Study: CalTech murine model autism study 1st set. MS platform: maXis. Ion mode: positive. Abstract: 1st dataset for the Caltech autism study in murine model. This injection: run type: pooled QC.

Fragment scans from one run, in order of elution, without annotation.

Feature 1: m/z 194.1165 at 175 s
peak 194.1188 100; peak 135.0427 16; peak 153.9801 12; peak 134.9607 11; peak 177.0048 11; peak 130.9590 11
peak 146.9964 10; peak 171.9879 10; peak 150.9873 9; peak 176.9662 9; peak 174.9956 9; peak 98.9655 8
peak 89.0100 8; peak 159.0674 7; peak 164.9873 7; peak 98.9477 7; peak 134.9904 6; peak 188.0209 6

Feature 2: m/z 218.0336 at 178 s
peak 195.0176 100; peak 177.0070 75; peak 158.9991 74; peak 98.9750 65; peak 116.9855 24; peak 213.0307 15
peak 155.9702 13; peak 133.9600 13; peak 150.9660 12; peak 195.0625 12; peak 173.9867 11; peak 176.0306 10
peak 132.9629 9; peak 199.0942 9; peak 174.9926 8; peak 193.9772 8; peak 155.0272 8; peak 191.9893 8

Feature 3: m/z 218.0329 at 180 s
peak 98.9741 100; peak 177.0073 90; peak 195.0164 78; peak 158.9950 68; peak 158.0137 21; peak 134.9921 20
peak 173.9863 19; peak 174.9866 19; peak 116.9841 13; peak 176.1200 11; peak 156.9772 10; peak 212.9833 10
peak 93.0663 9; peak 133.9582 8; peak 157.9763 7; peak 163.1467 7; peak 195.9788 7; peak 200.9832 7

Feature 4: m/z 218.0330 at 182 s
peak 195.0194 100; peak 158.9970 92; peak 177.0060 86; peak 98.9751 74; peak 116.9902 29; peak 174.9915 29
peak 158.0124 24; peak 132.9590 18; peak 194.0367 17; peak 196.9947 17; peak 175.9889 15; peak 213.0100 13
peak 156.9733 12; peak 204.9947 12; peak 176.0603 11; peak 192.0018 11; peak 135.9269 11; peak 158.9554 11

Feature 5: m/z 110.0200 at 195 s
peak 99.0149 100; peak 86.0054 53; peak 96.0088 52; peak 97.0111 52; peak 110.0198 46; peak 87.0045 41
peak 82.9944 30; peak 90.0062 30

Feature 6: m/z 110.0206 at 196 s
peak 87.0058 100; peak 99.0133 54; peak 77.0017 51; peak 96.0111 43; peak 78.0005 42; peak 97.0111 32

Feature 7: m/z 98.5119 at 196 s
peak 87.0031 100; peak 96.0085 97; peak 87.0245 31; peak 77.9989 30; peak 86.9758 19

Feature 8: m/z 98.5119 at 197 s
peak 96.0088 100; peak 87.0050 81; peak 82.9923 10

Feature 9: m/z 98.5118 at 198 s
peak 96.0102 100; peak 86.0053 85; peak 87.0031 46; peak 77.9979 38; peak 90.9470 31

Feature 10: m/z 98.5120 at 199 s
peak 87.0041 100; peak 96.0081 17; peak 86.0078 11; peak 97.0092 10; peak 77.9984 10; peak 93.9985 8

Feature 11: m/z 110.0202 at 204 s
peak 87.0032 100; peak 99.0107 46; peak 96.0081 24; peak 77.9963 23; peak 98.0137 19; peak 110.0200 19
peak 80.9935 18; peak 88.1051 15; peak 108.0142 15; peak 99.9474 12; peak 90.8961 10

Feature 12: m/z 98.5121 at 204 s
peak 87.0028 100; peak 96.0107 63; peak 77.9982 42; peak 90.0059 17

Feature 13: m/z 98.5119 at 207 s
peak 77.9968 100; peak 87.0037 100; peak 96.0120 96

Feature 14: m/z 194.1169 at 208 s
peak 194.1187 100; peak 171.9885 22; peak 116.9868 12; peak 147.9953 10; peak 171.0229 8; peak 135.1140 7
peak 158.9084 7; peak 165.0334 7; peak 176.9920 7; peak 117.9062 7; peak 128.0012 7; peak 89.0590 7
peak 169.0160 7; peak 134.0690 6; peak 146.8480 6; peak 147.0233 6; peak 130.9599 6; peak 148.9726 5

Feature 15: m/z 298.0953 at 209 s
peak 136.0620 100; peak 145.0322 22; peak 175.0147 14; peak 232.9727 14; peak 186.9878 13; peak 223.9911 13
peak 254.9112 12; peak 151.0665 11; peak 255.0204 11; peak 282.0493 11; peak 235.8369 10; peak 199.9640 10
peak 211.1705 10; peak 119.0351 9; peak 236.9850 9; peak 209.9693 9; peak 257.2474 9; peak 127.0661 9

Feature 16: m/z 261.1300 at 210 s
peak 261.1295 100; peak 195.0163 37; peak 177.0083 31; peak 158.9962 29; peak 98.9746 19; peak 219.0150 19
peak 237.0315 11; peak 140.0020 8; peak 158.0061 8; peak 131.0838 7; peak 189.0392 6; peak 176.9420 6
peak 203.0765 6; peak 236.0057 6; peak 116.9500 6; peak 200.0253 6; peak 196.0179 5; peak 176.0243 5

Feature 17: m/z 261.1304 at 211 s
peak 261.1296 100; peak 177.0034 29; peak 158.9959 29; peak 98.9779 22; peak 195.0186 22; peak 211.1593 8
peak 140.0022 6; peak 118.9809 5; peak 219.9591 5; peak 167.0014 5; peak 116.0031 5; peak 116.9870 5
peak 185.0206 5; peak 259.0345 5; peak 146.9602 5; peak 219.0109 5; peak 240.9800 5; peak 158.0168 4

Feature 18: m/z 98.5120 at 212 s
peak 87.0024 100; peak 82.9965 48; peak 96.0073 48; peak 90.0053 43

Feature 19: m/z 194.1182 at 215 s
peak 194.1188 100; peak 135.0431 21; peak 151.9784 16; peak 152.9341 12; peak 171.9891 12; peak 90.9985 12
peak 176.9568 11; peak 153.9778 11; peak 165.0107 11; peak 147.9781 10; peak 109.0940 8; peak 135.0046 8
peak 169.9432 7; peak 130.9642 7; peak 135.1055 7; peak 133.0885 6; peak 115.0501 6; peak 141.9638 6

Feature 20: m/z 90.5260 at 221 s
peak 87.0038 100; peak 77.9979 17; peak 79.0156 16; peak 85.5201 10

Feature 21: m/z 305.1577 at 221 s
peak 305.1578 100; peak 200.1147 19; peak 185.1121 15; peak 237.9608 15; peak 265.0395 13; peak 267.1630 12
peak 281.1013 12; peak 283.1303 11; peak 280.0307 11; peak 241.8812 10; peak 146.9957 10; peak 288.0955 10
peak 84.0432 10; peak 211.0296 10; peak 262.9927 10; peak 277.1077 9; peak 206.9793 9; peak 197.0123 7

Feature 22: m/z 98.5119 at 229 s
peak 87.0027 100; peak 96.0087 72; peak 77.9992 27; peak 95.9869 24; peak 90.9463 23

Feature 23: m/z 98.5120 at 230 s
peak 96.0084 100; peak 77.9988 49; peak 88.0239 47; peak 87.0001 26

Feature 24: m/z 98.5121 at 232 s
peak 86.0074 100; peak 81.9662 86; peak 96.0003 54

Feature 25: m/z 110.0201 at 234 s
peak 77.9992 100; peak 87.0017 93; peak 99.0131 72; peak 96.0081 71; peak 98.0167 51; peak 107.0078 28
peak 77.0014 24; peak 86.0046 23; peak 99.9499 21

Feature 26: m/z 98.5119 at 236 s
peak 87.0054 100; peak 86.0056 47; peak 96.0089 43; peak 78.0008 41; peak 94.9911 21

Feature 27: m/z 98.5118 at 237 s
peak 87.0046 100; peak 77.9982 31; peak 96.0088 24

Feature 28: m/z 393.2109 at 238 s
peak 393.2084 100; peak 149.0224 14; peak 242.9301 11; peak 217.9782 11; peak 131.0039 11; peak 346.0833 11
peak 325.2519 10; peak 190.9273 9; peak 217.0388 9; peak 370.9264 9; peak 275.9617 9; peak 370.9052 9
peak 340.4129 8; peak 280.9819 8; peak 231.0205 8; peak 298.9232 7; peak 256.8720 7; peak 262.9767 7

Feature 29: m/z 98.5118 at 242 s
peak 87.0029 100; peak 96.0089 100; peak 86.0054 39; peak 90.9482 28

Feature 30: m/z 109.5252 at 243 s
peak 87.0038 100; peak 77.9984 23; peak 98.0131 14; peak 93.9994 9; peak 96.0087 9; peak 93.0400 7
peak 96.9970 7; peak 80.9938 6; peak 99.9492 6

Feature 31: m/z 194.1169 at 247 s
peak 194.1186 100; peak 173.0715 9; peak 101.9497 9; peak 155.0578 9; peak 149.0142 9; peak 102.9727 9
peak 176.9857 8; peak 129.9584 8; peak 135.0415 8; peak 158.0562 8; peak 170.9903 7; peak 134.9376 7
peak 153.9809 6; peak 183.0507 6; peak 120.0845 6; peak 129.9463 6; peak 151.9637 6; peak 130.9615 5

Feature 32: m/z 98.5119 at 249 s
peak 87.0006 100; peak 82.9977 51; peak 96.0089 47

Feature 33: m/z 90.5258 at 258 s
peak 87.0043 100; peak 88.0239 26; peak 79.0149 11; peak 88.0055 9; peak 82.9976 8

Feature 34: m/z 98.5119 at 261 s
peak 98.5126 100; peak 87.0031 93; peak 96.0117 71; peak 89.5076 31; peak 96.5330 23

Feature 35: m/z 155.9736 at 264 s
peak 155.9732 100; peak 132.9608 41; peak 129.9955 20; peak 132.0476 17; peak 106.9906 10; peak 131.9732 10
peak 113.9525 8; peak 114.0560 7; peak 114.9359 5

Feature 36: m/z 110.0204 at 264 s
peak 87.0046 100; peak 99.0139 29; peak 110.0200 27; peak 98.0116 15; peak 97.9315 14; peak 77.9987 13
peak 86.0040 10; peak 90.9469 10; peak 94.9336 10; peak 96.0069 10

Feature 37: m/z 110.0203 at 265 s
peak 96.0091 100; peak 77.9983 77; peak 87.0038 48; peak 99.0110 34; peak 100.0264 33; peak 110.0188 27
peak 98.0123 27; peak 90.9459 26; peak 100.9912 24; peak 91.0082 23; peak 99.9498 21

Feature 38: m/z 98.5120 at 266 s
peak 87.0034 100; peak 96.0088 57

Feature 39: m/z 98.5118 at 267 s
peak 96.0101 100; peak 78.0038 31; peak 86.0062 22; peak 95.0310 19; peak 87.0020 12

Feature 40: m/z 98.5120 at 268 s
peak 87.0033 100; peak 96.0054 93; peak 97.0095 53

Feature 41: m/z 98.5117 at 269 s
peak 87.0044 100; peak 96.0080 42; peak 93.0705 20; peak 95.0117 14

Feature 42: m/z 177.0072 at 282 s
peak 119.0492 100; peak 127.0356 45; peak 98.9754 44; peak 144.0497 41; peak 175.0071 38; peak 164.0438 36
peak 137.0517 33; peak 158.0213 29; peak 125.0024 28; peak 99.0801 27; peak 118.9238 26; peak 162.0540 24
peak 135.0033 22; peak 161.0619 22; peak 170.9613 21; peak 158.0587 13

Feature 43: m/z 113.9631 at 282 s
peak 113.9637 100; peak 90.9477 36; peak 100.9443 10; peak 97.9910 8

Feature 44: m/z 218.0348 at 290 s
peak 98.9774 100; peak 198.0028 69; peak 195.0182 63; peak 196.9797 51; peak 175.9920 45; peak 134.9977 38
peak 192.0185 37; peak 156.9741 35; peak 194.9838 35; peak 175.9518 34; peak 140.0044 33; peak 186.9473 33
peak 211.9863 33; peak 196.9565 32; peak 83.0155 30; peak 115.9575 30; peak 167.9969 30; peak 177.0184 29

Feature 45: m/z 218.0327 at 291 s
peak 195.0187 100; peak 194.9878 91; peak 177.0074 79; peak 201.0235 75; peak 98.9746 68; peak 176.9819 64
peak 114.9895 52; peak 163.0899 49; peak 200.1982 49; peak 153.0198 48; peak 203.0170 45; peak 102.8530 43
peak 152.9802 43; peak 193.0207 43; peak 159.0083 33; peak 194.9464 33; peak 189.8826 32; peak 116.0608 31

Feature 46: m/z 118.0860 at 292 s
peak 118.0863 100; peak 91.0525 9

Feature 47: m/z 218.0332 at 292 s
peak 159.0067 100; peak 98.9729 89; peak 200.2027 73; peak 193.0492 71; peak 177.0072 63; peak 194.0831 63
peak 101.0603 50; peak 199.9948 50; peak 171.0818 45; peak 173.9981 45; peak 179.0364 45; peak 152.9674 44
peak 213.0112 44; peak 158.0110 42; peak 195.0082 42; peak 157.9694 40; peak 200.0202 40; peak 82.9479 35

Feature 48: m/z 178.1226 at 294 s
peak 178.1246 100; peak 119.0497 25; peak 116.9858 13; peak 175.0057 13; peak 155.0311 12; peak 161.1355 11
peak 134.9863 10; peak 176.0677 10; peak 158.9754 10; peak 159.0222 9; peak 168.0536 8; peak 91.0569 7
peak 117.0704 7

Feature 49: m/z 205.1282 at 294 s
peak 205.1287 100; peak 102.9684 12; peak 178.1226 11; peak 203.0070 8; peak 178.0208 7; peak 114.9195 7
peak 131.0877 7; peak 181.9819 7; peak 143.0684 6; peak 87.0438 6; peak 163.1133 6; peak 181.0170 6
peak 142.0169 5; peak 190.1030 5; peak 203.0277 5; peak 95.0844 5; peak 163.0192 5; peak 162.9781 5

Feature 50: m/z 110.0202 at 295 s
peak 87.0036 100; peak 99.0121 65; peak 96.0051 33; peak 98.0173 22; peak 98.9736 22; peak 82.9945 18
peak 91.9417 18; peak 90.0062 17; peak 99.9464 16

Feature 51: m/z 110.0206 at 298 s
peak 87.0054 100; peak 86.0059 66; peak 99.9478 34; peak 97.0088 23; peak 99.0139 20; peak 96.0106 18

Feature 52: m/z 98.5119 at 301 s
peak 87.0034 100; peak 86.0249 41; peak 96.0121 31; peak 95.9948 14

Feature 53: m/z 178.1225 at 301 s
peak 178.1236 100; peak 119.0487 18; peak 125.0116 10; peak 98.9722 9; peak 97.9820 9; peak 155.0395 8
peak 161.0597 7; peak 84.9596 6; peak 155.9741 6; peak 149.0102 5; peak 153.0040 5; peak 156.0340 4
peak 132.9801 4

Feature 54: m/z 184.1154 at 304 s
peak 184.1138 100; peak 161.0997 51; peak 141.9584 34; peak 143.0952 22; peak 145.1056 14; peak 125.0991 13
peak 177.9764 13; peak 181.0063 12; peak 115.9322 12; peak 97.0472 11; peak 125.0854 11; peak 77.0047 10
peak 127.0923 10; peak 97.9688 9; peak 160.9709 9; peak 81.0653 9; peak 128.9859 9; peak 139.0525 9

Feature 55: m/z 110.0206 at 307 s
peak 87.0046 100; peak 99.0120 85; peak 96.0090 45; peak 78.9979 32; peak 101.0204 29; peak 86.0083 28
peak 95.0160 28; peak 108.0129 28; peak 77.9988 25; peak 100.0179 25; peak 105.0128 25; peak 81.9314 15
peak 107.0142 9

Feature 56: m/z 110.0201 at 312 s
peak 87.0047 100; peak 96.0119 39; peak 78.0003 23; peak 99.0136 22; peak 98.9764 14

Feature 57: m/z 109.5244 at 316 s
peak 87.0040 100; peak 96.0067 70; peak 107.0285 31; peak 86.0084 21; peak 95.0045 19; peak 96.9986 16
peak 99.9486 15; peak 92.0495 10

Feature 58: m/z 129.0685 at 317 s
peak 129.0678 100; peak 111.0584 9; peak 116.0168 8; peak 84.0797 8; peak 100.9882 7

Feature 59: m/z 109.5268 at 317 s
peak 87.0061 100; peak 96.0100 73; peak 77.9988 50; peak 95.0076 47; peak 99.9488 17; peak 86.0243 15
peak 90.9429 10; peak 76.9989 9

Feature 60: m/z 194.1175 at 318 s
peak 194.1188 100; peak 175.0181 14; peak 142.9625 13; peak 143.9766 13; peak 115.0541 11; peak 165.0308 11
peak 147.0364 10; peak 89.0561 9; peak 156.0044 9; peak 172.0576 9; peak 190.0401 9; peak 130.0058 8
peak 98.9658 8; peak 135.0486 8; peak 163.0501 8; peak 153.9772 7; peak 170.9778 6; peak 188.9078 6

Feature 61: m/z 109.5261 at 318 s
peak 87.0042 100; peak 87.1217 52; peak 96.9877 52; peak 98.0138 50; peak 96.0080 47; peak 99.0129 45
peak 77.9968 42; peak 82.9961 39; peak 97.9050 20

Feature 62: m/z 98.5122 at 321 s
peak 87.0037 100; peak 82.9980 86; peak 96.0103 61; peak 87.1236 33; peak 87.0711 25

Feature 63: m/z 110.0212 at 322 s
peak 87.0043 100; peak 96.0090 49; peak 99.0074 28; peak 86.0080 21; peak 89.9510 20; peak 77.9610 18
peak 95.0288 17; peak 77.9340 15; peak 78.1131 14; peak 100.9379 11; peak 105.0129 9

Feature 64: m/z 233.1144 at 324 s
peak 233.1131 100; peak 207.9720 15; peak 175.8126 12; peak 113.0990 12; peak 125.0392 11; peak 166.9470 10
peak 213.0262 9; peak 164.9805 8; peak 224.1054 8; peak 119.9561 8; peak 176.9787 8; peak 156.9647 7
peak 190.9852 7; peak 205.0178 7; peak 229.9832 6; peak 150.9331 6; peak 201.1149 5; peak 185.9868 5

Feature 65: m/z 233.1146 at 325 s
peak 233.1140 100; peak 191.9817 17; peak 191.9399 11; peak 103.0533 9; peak 149.9383 9; peak 229.0351 8
peak 143.9658 8; peak 118.9993 8; peak 210.0538 7; peak 190.9632 7; peak 211.9251 7; peak 185.9644 6
peak 204.0148 6; peak 212.1652 6; peak 111.9682 6; peak 172.9774 5; peak 173.0132 5; peak 195.0283 5

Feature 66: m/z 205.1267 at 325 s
peak 205.1280 100; peak 181.9906 19; peak 186.0320 17; peak 162.9807 17; peak 163.1118 16; peak 142.0990 13
peak 198.9892 13; peak 110.9714 12; peak 131.9953 12; peak 171.0433 12; peak 176.0223 12; peak 183.0227 12
peak 126.0305 11; peak 127.0938 11; peak 158.0141 11; peak 161.0834 11; peak 161.9727 11; peak 172.0221 9

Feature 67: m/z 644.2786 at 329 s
peak 554.2457 100; peak 555.2493 34; peak 572.2547 17; peak 556.2506 14; peak 444.2074 13; peak 536.2323 12
peak 557.2452 10; peak 537.2412 9; peak 560.2678 9; peak 547.9574 8; peak 558.2399 8; peak 618.2902 7
peak 426.4132 7; peak 533.1213 7; peak 480.9684 7; peak 540.2907 6; peak 550.2208 6; peak 606.9359 6

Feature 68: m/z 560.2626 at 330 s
peak 560.2618 100; peak 337.1968 9; peak 283.0317 9; peak 337.9607 8; peak 403.0564 7; peak 201.1150 6
peak 371.0172 6; peak 557.2456 6; peak 238.9015 6; peak 338.9610 6; peak 462.9638 6; peak 476.3289 6
peak 497.0293 6; peak 477.6581 6; peak 308.9965 5; peak 505.5997 5; peak 453.6924 5; peak 532.1709 5

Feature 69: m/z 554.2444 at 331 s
peak 554.2401 100; peak 444.4044 20; peak 394.9059 19; peak 536.2419 16; peak 552.2275 15; peak 205.0126 15
peak 268.0262 14; peak 537.2466 14; peak 282.0124 13; peak 527.9752 13; peak 225.0408 13; peak 340.9712 13
peak 387.1744 13; peak 434.9462 13; peak 336.8167 12; peak 449.1446 12; peak 471.9814 12; peak 205.0715 12

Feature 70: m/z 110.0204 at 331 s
peak 87.0041 100; peak 96.0079 45; peak 99.0157 29; peak 97.0101 19; peak 77.9999 18; peak 90.9486 14
peak 90.0073 9

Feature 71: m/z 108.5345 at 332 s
peak 87.0069 100; peak 104.0382 64; peak 107.0203 41

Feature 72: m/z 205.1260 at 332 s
peak 205.1240 100; peak 183.0232 21; peak 146.0194 19; peak 187.1121 17; peak 127.0897 15; peak 145.1013 14
peak 183.0728 10; peak 121.0366 8; peak 159.0057 8; peak 116.9973 8; peak 111.9872 7; peak 180.0129 7
peak 144.9843 6; peak 181.1025 6; peak 163.0001 5

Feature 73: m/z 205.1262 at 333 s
peak 205.1253 100; peak 187.1134 43; peak 186.0231 22; peak 144.9961 19; peak 183.0216 14; peak 107.0868 12
peak 162.9979 11; peak 176.0228 10; peak 103.0198 10; peak 194.0904 10; peak 128.9834 9; peak 98.9431 8
peak 139.9790 8; peak 145.1062 8; peak 146.0225 8; peak 131.9608 8; peak 140.9982 8; peak 163.9719 8

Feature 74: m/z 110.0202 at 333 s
peak 87.0039 100; peak 96.0116 34; peak 100.0161 24; peak 97.0079 23; peak 99.0141 22; peak 96.1268 15
peak 99.1114 14; peak 99.0340 8
